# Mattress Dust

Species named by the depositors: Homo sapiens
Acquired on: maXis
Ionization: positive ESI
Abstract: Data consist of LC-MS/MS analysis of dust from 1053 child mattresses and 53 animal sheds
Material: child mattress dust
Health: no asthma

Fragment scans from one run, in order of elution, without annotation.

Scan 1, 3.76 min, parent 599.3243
{"mz_array": [599.3250],
 "intensity_array": [100]}

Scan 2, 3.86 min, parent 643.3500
{"mz_array": [317.0636, 643.3523],
 "intensity_array": [4, 100]}

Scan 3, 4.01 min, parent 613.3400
{"mz_array": [303.0547, 613.3392],
 "intensity_array": [4, 100]}

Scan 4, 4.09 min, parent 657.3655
{"mz_array": [657.3632],
 "intensity_array": [100]}

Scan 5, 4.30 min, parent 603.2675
{"mz_array": [209.0434, 227.0587, 228.0587, 245.0695, 246.0726, 263.0809, 415.1638, 416.1638, 417.1667, 433.1790],
 "intensity_array": [5, 41, 8, 58, 7, 42, 100, 18, 5, 8]}

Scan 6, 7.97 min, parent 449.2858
{"mz_array": [365.1362, 449.2858],
 "intensity_array": [4, 100]}

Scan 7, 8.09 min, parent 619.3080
{"mz_array": [499.3593, 619.3055],
 "intensity_array": [6, 100]}

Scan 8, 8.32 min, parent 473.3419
{"mz_array": [354.3317, 355.3329, 473.3415],
 "intensity_array": [5, 4, 100]}

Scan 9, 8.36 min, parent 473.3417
{"mz_array": [177.1098, 473.3443],
 "intensity_array": [4, 100]}

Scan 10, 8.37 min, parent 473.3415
{"mz_array": [473.3445],
 "intensity_array": [100]}

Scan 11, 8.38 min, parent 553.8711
{"mz_array": [133.0849, 144.0733, 166.0909, 177.1127, 221.1357, 227.2018, 289.1578, 333.1880, 551.3549, 552.3589],
 "intensity_array": [65, 19, 18, 28, 22, 12, 13, 16, 100, 63]}

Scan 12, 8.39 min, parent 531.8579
{"mz_array": [133.0869, 144.0744, 166.0880, 177.1134, 188.0997, 289.1619, 333.1865, 385.2556, 479.2389, 525.2877, 529.3696],
 "intensity_array": [100, 45, 24, 76, 24, 45, 46, 29, 38, 32, 31]}

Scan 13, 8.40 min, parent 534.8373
{"mz_array": [133.0826, 177.1099, 221.1340, 333.1841, 375.1960, 376.1980, 532.3835, 534.8370],
 "intensity_array": [7, 8, 7, 10, 8, 9, 11, 100]}

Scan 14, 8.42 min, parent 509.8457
{"mz_array": [133.0853, 144.0762, 166.0894, 177.1121, 188.1036, 221.1425, 233.0629, 289.1600, 333.1905, 375.1972, 377.2186, 452.2011, 507.3280, 508.3334],
 "intensity_array": [24, 10, 9, 13, 7, 5, 5, 7, 15, 5, 11, 5, 100, 48]}

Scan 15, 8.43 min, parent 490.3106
{"mz_array": [133.0873, 144.0749, 166.0899, 177.1119, 188.1020, 221.1369, 289.1598, 333.1899, 377.2115, 487.3108, 487.3617, 487.8037, 488.3617, 490.3094],
 "intensity_array": [14, 3, 4, 8, 3, 3, 3, 4, 5, 6, 5, 3, 6, 100]}

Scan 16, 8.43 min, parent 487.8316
{"mz_array": [102.0693, 124.0794, 133.0851, 144.0763, 166.0875, 177.1110, 289.1578, 290.1709, 333.1877, 377.2102, 419.2293, 443.2971, 463.2525, 481.2648],
 "intensity_array": [24, 21, 100, 31, 37, 88, 44, 23, 43, 24, 24, 22, 24, 23]}

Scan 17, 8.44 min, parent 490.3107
{"mz_array": [133.0851, 166.0899, 177.1132, 289.1612, 333.1868, 377.2102, 378.2276, 481.2548, 487.3001, 487.3593, 487.8013, 488.3192, 488.3637, 490.3118],
 "intensity_array": [6, 5, 3, 8, 8, 4, 3, 4, 3, 12, 6, 4, 6, 100]}

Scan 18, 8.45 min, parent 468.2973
{"mz_array": [133.0847, 144.0757, 166.0910, 177.1140, 221.1354, 289.1602, 333.1891, 334.1875, 377.2123, 385.2531, 419.2234, 465.2863, 465.7850, 468.2953],
 "intensity_array": [8, 4, 3, 10, 3, 3, 6, 3, 3, 2, 3, 3, 5, 100]}

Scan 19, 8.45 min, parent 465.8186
{"mz_array": [133.0840, 144.0764, 166.0904, 177.1118, 221.1355, 289.1609, 333.1863, 377.2112, 378.2267, 385.2522, 419.2203, 421.2426, 463.3006, 464.3061],
 "intensity_array": [23, 14, 17, 20, 9, 22, 19, 17, 8, 8, 11, 8, 100, 58]}

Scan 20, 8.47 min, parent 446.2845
{"mz_array": [102.0652, 133.0849, 144.0782, 166.0888, 177.1124, 385.2607, 429.2901, 437.2409, 443.3337, 443.7693, 444.3321, 446.2845],
 "intensity_array": [4, 13, 4, 7, 8, 4, 5, 5, 7, 9, 7, 100]}

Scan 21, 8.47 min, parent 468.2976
{"mz_array": [133.0867, 144.0761, 177.1091, 221.1362, 289.1552, 333.1844, 377.2040, 465.2982, 465.7794, 466.2834, 468.2961],
 "intensity_array": [11, 6, 5, 5, 8, 7, 5, 9, 4, 5, 100]}

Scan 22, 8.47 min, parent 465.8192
{"mz_array": [133.0871, 144.0767, 177.1119, 199.0946, 207.0498, 221.1352, 289.1627, 333.1889, 337.1600, 375.1944, 377.2041, 463.3013, 464.3038],
 "intensity_array": [7, 3, 10, 5, 3, 4, 5, 6, 3, 3, 5, 100, 43]}

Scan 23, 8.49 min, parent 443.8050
{"mz_array": [133.0856, 144.0760, 177.1120, 259.0819, 289.1614, 333.1852, 377.2151, 421.2610, 441.3172],
 "intensity_array": [57, 50, 100, 42, 36, 87, 56, 54, 58]}

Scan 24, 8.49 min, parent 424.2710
{"mz_array": [309.2773, 333.1908, 385.1734, 424.2676],
 "intensity_array": [33, 9, 15, 100]}

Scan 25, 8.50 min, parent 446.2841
{"mz_array": [283.2619, 333.1856, 443.3310, 443.7792, 444.3387, 446.2835],
 "intensity_array": [15, 12, 36, 9, 30, 100]}

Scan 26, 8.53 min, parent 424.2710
{"mz_array": [309.2769, 324.3253, 424.2720],
 "intensity_array": [3, 100, 10]}

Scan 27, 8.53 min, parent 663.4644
{"mz_array": [661.4612, 663.4641],
 "intensity_array": [2, 100]}

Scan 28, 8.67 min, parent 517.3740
{"mz_array": [517.3744],
 "intensity_array": [100]}

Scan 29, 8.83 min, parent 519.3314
{"mz_array": [133.0842, 144.0753, 162.9885, 166.0885, 177.1103, 188.1014, 221.1348, 289.1600, 333.1865, 359.2024, 421.2351, 517.3694, 519.3312],
 "intensity_array": [11, 5, 5, 5, 8, 5, 4, 7, 4, 7, 3, 100, 99]}

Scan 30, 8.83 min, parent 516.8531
{"mz_array": [124.0777, 133.0847, 144.0773, 166.0855, 177.1109, 221.1368, 289.1599, 333.1874, 377.2104],
 "intensity_array": [46, 96, 100, 74, 88, 50, 46, 48, 67]}

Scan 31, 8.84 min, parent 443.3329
{"mz_array": [309.2779, 310.2807, 443.3343],
 "intensity_array": [19, 3, 100]}

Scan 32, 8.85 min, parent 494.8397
{"mz_array": [102.0660, 133.0850, 134.0908, 144.0748, 166.0900, 177.1126, 221.1370, 289.1614, 333.1900, 376.2016, 377.2147, 419.2234, 472.2988, 481.2700],
 "intensity_array": [45, 100, 46, 57, 50, 99, 37, 37, 87, 26, 43, 36, 27, 38]}

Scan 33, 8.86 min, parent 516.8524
{"mz_array": [133.0876, 144.0758, 177.1105, 282.2757, 289.1641, 311.2905, 333.1837, 430.3841],
 "intensity_array": [73, 64, 68, 57, 55, 100, 100, 55]}

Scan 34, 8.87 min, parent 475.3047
{"mz_array": [133.0874, 144.0736, 166.0904, 177.1108, 188.0986, 199.0913, 289.1602, 375.2182, 377.2141, 378.2174, 472.2967, 472.7983, 473.3424, 475.3049],
 "intensity_array": [8, 4, 2, 4, 3, 2, 5, 3, 3, 3, 4, 6, 51, 100]}

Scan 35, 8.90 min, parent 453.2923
{"mz_array": [133.0856, 144.0780, 177.1102, 289.1559, 333.1871, 375.1996, 377.2203, 437.2293, 450.2782, 450.7779, 453.2914],
 "intensity_array": [7, 10, 9, 6, 11, 8, 5, 6, 6, 6, 100]}

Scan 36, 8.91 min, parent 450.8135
{"mz_array": [133.0866, 144.0745, 177.1131, 289.1624, 333.1860, 377.2102, 437.2396],
 "intensity_array": [72, 63, 100, 64, 65, 61, 74]}

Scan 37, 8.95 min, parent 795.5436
{"mz_array": [795.5436],
 "intensity_array": [100]}

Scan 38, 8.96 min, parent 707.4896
{"mz_array": [707.4915],
 "intensity_array": [100]}

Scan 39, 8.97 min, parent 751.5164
{"mz_array": [751.5162, 751.7577],
 "intensity_array": [100, 1]}

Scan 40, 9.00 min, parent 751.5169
{"mz_array": [751.5181],
 "intensity_array": [100]}

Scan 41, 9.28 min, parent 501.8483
{"mz_array": [131.0704, 133.0852, 144.0743, 166.0852, 177.1101, 188.0998, 199.0977, 289.1600, 333.1855, 377.2117, 378.2156, 413.2865, 471.3299, 481.2653],
 "intensity_array": [45, 100, 47, 75, 75, 53, 61, 53, 62, 57, 61, 43, 43, 54]}

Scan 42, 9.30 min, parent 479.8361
{"mz_array": [133.0861, 144.0746, 166.0896, 177.1127, 221.1362, 283.1755, 309.1921, 333.1940, 377.2149],
 "intensity_array": [71, 100, 14, 62, 14, 17, 13, 31, 35]}

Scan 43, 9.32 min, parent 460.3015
{"mz_array": [133.0849, 144.0769, 166.0866, 177.1124, 333.1914, 377.2159, 457.3036, 457.7914, 460.3007],
 "intensity_array": [4, 4, 4, 7, 4, 4, 4, 4, 100]}

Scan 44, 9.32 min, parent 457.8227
{"mz_array": [133.0863, 144.0762, 166.0872, 177.1142, 289.1583, 333.1927, 437.2339],
 "intensity_array": [100, 96, 68, 84, 33, 50, 51]}

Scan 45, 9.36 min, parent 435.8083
{"mz_array": [133.0824, 177.1097],
 "intensity_array": [100, 89]}

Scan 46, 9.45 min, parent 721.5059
{"mz_array": [721.5054],
 "intensity_array": [100]}

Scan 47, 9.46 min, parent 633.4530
{"mz_array": [633.4522],
 "intensity_array": [100]}

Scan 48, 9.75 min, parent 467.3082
{"mz_array": [133.0878, 177.1098, 467.3081],
 "intensity_array": [13, 10, 100]}

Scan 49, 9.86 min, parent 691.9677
{"mz_array": [133.0861, 144.0746, 166.0907, 177.1088, 333.1831],
 "intensity_array": [100, 48, 40, 48, 51]}

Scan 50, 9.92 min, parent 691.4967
{"mz_array": [177.1107, 691.4949],
 "intensity_array": [1, 100]}

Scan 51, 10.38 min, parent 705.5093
{"mz_array": [705.5098],
 "intensity_array": [100]}

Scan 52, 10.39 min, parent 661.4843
{"mz_array": [661.4841],
 "intensity_array": [100]}

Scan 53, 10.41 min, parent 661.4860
{"mz_array": [133.0861, 661.4868],
 "intensity_array": [1, 100]}

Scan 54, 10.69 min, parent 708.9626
{"mz_array": [144.0770, 166.0882, 333.1871, 708.9650],
 "intensity_array": [7, 5, 6, 100]}

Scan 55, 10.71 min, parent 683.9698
{"mz_array": [133.0841, 144.0768, 155.1009, 166.0870, 177.1100, 188.1029, 221.1378, 377.2098, 421.2374],
 "intensity_array": [100, 62, 25, 60, 45, 55, 37, 35, 26]}

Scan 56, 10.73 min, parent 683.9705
{"mz_array": [133.0861, 134.0878, 144.0744, 166.0899, 177.1104, 188.1001, 210.1127, 222.1373, 232.1335, 333.1803, 377.2131, 421.2397, 469.3452, 613.3404],
 "intensity_array": [100, 17, 48, 40, 61, 26, 19, 18, 19, 17, 37, 27, 20, 19]}

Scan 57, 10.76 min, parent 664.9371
{"mz_array": [133.0850, 144.0757, 166.0879, 177.1138, 188.1046, 210.1204, 232.1277, 333.1870, 377.2126, 421.2372, 663.2657, 664.9370],
 "intensity_array": [5, 7, 6, 7, 4, 3, 2, 2, 5, 3, 2, 100]}

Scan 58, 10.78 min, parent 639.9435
{"mz_array": [133.0842, 144.0750, 146.0903, 166.0892, 177.1116, 188.1028, 210.1163, 265.1609, 377.2163, 378.2172, 421.2448, 613.3431],
 "intensity_array": [100, 77, 32, 50, 83, 63, 32, 30, 57, 35, 37, 27]}

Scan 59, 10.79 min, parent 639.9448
{"mz_array": [102.0670, 133.0852, 144.0771, 166.0889, 177.1108, 210.1185, 221.1392, 222.1404, 287.1374, 333.1868, 375.1960, 377.2134, 463.2574, 613.3374],
 "intensity_array": [19, 96, 58, 31, 100, 30, 30, 18, 29, 24, 21, 17, 19, 29]}

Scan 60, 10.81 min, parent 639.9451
{"mz_array": [133.0854, 144.0747, 155.0980, 166.0909, 177.1118, 188.1004, 199.0959, 333.1869, 377.2151, 419.2376],
 "intensity_array": [91, 92, 32, 81, 100, 46, 26, 31, 51, 25]}

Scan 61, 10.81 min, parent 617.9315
{"mz_array": [133.0852, 144.0758, 146.0934, 155.0979, 166.0898, 177.1101, 188.1000, 221.1386, 222.1402, 375.2024, 377.2166, 421.2317, 529.3743, 615.4445],
 "intensity_array": [49, 24, 9, 8, 31, 23, 20, 10, 12, 9, 13, 12, 9, 100]}

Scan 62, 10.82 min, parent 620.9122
{"mz_array": [133.0856, 144.0764, 166.0883, 177.1118, 333.1823, 377.2178, 421.2300, 501.3470, 617.4354, 620.9117],
 "intensity_array": [7, 9, 6, 8, 7, 4, 3, 2, 3, 100]}

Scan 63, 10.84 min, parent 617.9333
{"mz_array": [133.0856, 144.0762, 155.0988, 166.0908, 177.1106, 188.1026, 210.1160, 221.1393, 333.1852, 377.2122, 421.2390, 465.2694, 613.3383, 615.4435],
 "intensity_array": [79, 85, 18, 50, 62, 22, 21, 29, 24, 22, 26, 17, 23, 100]}

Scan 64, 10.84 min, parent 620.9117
{"mz_array": [133.0838, 144.0743, 177.1110, 210.1127, 289.1591, 333.1858, 507.2714, 620.9111],
 "intensity_array": [5, 11, 6, 4, 3, 5, 4, 100]}

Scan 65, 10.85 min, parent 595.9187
{"mz_array": [133.0837, 144.0763, 166.0885, 177.1111, 188.1025, 210.1136, 221.1376, 222.1415, 265.1609, 333.1893, 377.2138, 378.2172, 421.2403, 463.2473],
 "intensity_array": [100, 85, 50, 47, 32, 34, 25, 30, 20, 23, 37, 20, 31, 20]}

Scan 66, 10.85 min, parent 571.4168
{"mz_array": [571.4166],
 "intensity_array": [100]}

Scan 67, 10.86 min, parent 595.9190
{"mz_array": [117.0898, 133.0845, 144.0765, 166.0897, 177.1120, 221.1365, 331.1721, 333.1866, 377.2179, 419.2192, 421.2368, 465.2645, 551.3148, 569.3074],
 "intensity_array": [23, 100, 94, 37, 66, 30, 23, 46, 38, 38, 32, 23, 22, 27]}

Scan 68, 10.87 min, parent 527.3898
{"mz_array": [527.3900],
 "intensity_array": [100]}

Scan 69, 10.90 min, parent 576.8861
{"mz_array": [133.0865, 144.0770, 166.0899, 177.1107, 576.8854],
 "intensity_array": [8, 14, 7, 10, 100]}

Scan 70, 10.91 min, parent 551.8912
{"mz_array": [133.0842, 144.0774, 166.0878, 177.1125, 188.0993, 377.2079, 421.2324, 525.2935],
 "intensity_array": [69, 100, 50, 54, 57, 66, 39, 45]}

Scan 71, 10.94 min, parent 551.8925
{"mz_array": [102.0663, 133.0848, 144.0760, 166.0863, 177.1095, 188.1006, 221.1362, 232.1297, 289.1541, 333.1876, 377.2181, 421.2410],
 "intensity_array": [24, 100, 63, 23, 66, 21, 31, 27, 25, 25, 31, 23]}

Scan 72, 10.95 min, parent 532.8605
{"mz_array": [133.0860, 144.0740, 188.1030, 221.1384, 427.2996, 525.2710, 532.8573],
 "intensity_array": [10, 13, 6, 8, 7, 7, 100]}

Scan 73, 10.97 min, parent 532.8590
{"mz_array": [177.1116, 333.1894, 377.2089, 481.2559, 525.2780, 526.2901, 532.8598],
 "intensity_array": [9, 7, 9, 5, 7, 7, 100]}

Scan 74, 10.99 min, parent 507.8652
{"mz_array": [133.0877, 144.0752, 177.1119, 377.2154, 421.2422, 437.2437, 463.2457],
 "intensity_array": [100, 49, 61, 47, 32, 35, 31]}

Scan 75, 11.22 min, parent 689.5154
{"mz_array": [687.5042, 689.5159],
 "intensity_array": [3, 100]}

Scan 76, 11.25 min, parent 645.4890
{"mz_array": [645.4908],
 "intensity_array": [100]}

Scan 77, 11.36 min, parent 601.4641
{"mz_array": [599.4450, 601.4631],
 "intensity_array": [12, 100]}

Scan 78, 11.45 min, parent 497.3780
{"mz_array": [437.3646, 438.3607, 497.3781],
 "intensity_array": [7, 4, 100]}
